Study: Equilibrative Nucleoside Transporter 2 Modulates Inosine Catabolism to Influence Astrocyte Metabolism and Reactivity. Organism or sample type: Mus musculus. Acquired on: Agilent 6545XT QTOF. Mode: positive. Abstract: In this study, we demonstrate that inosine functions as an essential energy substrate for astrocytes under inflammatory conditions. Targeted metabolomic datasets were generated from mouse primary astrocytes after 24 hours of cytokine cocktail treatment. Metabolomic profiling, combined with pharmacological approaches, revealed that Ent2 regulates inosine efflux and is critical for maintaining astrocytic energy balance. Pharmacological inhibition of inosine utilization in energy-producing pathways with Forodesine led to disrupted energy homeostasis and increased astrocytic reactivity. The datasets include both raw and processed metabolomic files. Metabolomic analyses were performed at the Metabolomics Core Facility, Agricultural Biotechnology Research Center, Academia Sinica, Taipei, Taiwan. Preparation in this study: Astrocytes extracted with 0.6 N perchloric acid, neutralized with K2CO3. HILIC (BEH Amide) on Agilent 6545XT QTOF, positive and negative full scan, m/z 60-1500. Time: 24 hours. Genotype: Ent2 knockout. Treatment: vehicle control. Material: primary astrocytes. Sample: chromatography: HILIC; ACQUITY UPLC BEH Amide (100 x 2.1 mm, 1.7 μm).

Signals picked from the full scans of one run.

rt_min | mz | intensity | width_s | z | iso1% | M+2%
1.88 | 181.999 | 7.7e2 | 2 | - | - | -
1.88 | 91.054 | 7.3e2 | 5 | - | - | -
1.88 | 185.165 | 6.3e2 | 3 | - | - | -
1.88 | 129.102 | 5.6e2 | 36 | - | - | -
1.88 | 183.996 | 4.7e2 | 3 | - | - | -
1.88 | 330.056 | 4.3e2 | 7 | - | - | -
1.88 | 128.070 | 4.3e2 | 14 | - | - | -
1.88 | 425.361 | 4.0e2 | 5 | - | - | -
1.88 | 181.123 | 3.8e2 | 11 | - | - | -
1.88 | 55.029 | 3.7e2 | 3 | - | - | -
1.88 | 142.122 | 3.0e2 | 5 | - | - | -
1.88 | 250.986 | 3.0e2 | 3 | - | - | -
1.88 | 119.073 | 1.6e3 | 2 | - | - | -
1.88 | 238.002 | 1.1e3 | 1 | - | - | -
1.88 | 149.023 | 1.1e3 | 2 | - | - | -
1.88 | 399.346 | 7.7e2 | 7 | - | - | -
1.88 | 225.035 | 6.4e2 | 4 | - | - | -
1.88 | 183.021 | 6.2e2 | 2 | - | - | -
1.88 | 244.011 | 5.8e2 | 5 | - | - | -
1.88 | 118.065 | 5.7e2 | 4 | - | - | -
1.88 | 165.010 | 5.4e2 | 2 | - | - | -
1.88 | 207.025 | 5.2e2 | 2 | - | - | -
1.88 | 391.284 | 5.1e2 | 5 | - | - | -
1.88 | 343.005 | 4.1e2 | 2 | - | - | -
1.89 | 713.064 | 9.6e2 | 4 | - | - | -
1.89 | 141.010 | 8.8e2 | 2 | - | - | -
1.89 | 711.066 | 8.6e2 | 4 | - | - | -
1.89 | 715.061 | 7.9e2 | 3 | - | - | -
1.89 | 499.056 | 7.1e2 | 4 | - | - | -
1.89 | 501.053 | 5.4e2 | 4 | - | - | -
1.89 | 717.058 | 4.2e2 | 3 | - | - | -
1.89 | 442.058 | 3.8e2 | 3 | - | - | -
1.89 | 709.069 | 3.6e2 | 2 | - | - | -
1.89 | 85.910 | 2.9e2 | 4 | - | - | -
1.90 | 446.052 | 1.1e3 | 5 | - | - | -
1.90 | 444.056 | 1.1e3 | 4 | - | - | -
1.90 | 391.052 | 8.9e2 | 7 | - | - | -
1.90 | 448.049 | 7.5e2 | 4 | - | - | -
1.90 | 497.059 | 5.4e2 | 4 | - | - | -
1.90 | 554.055 | 3.2e2 | 3 | - | - | -
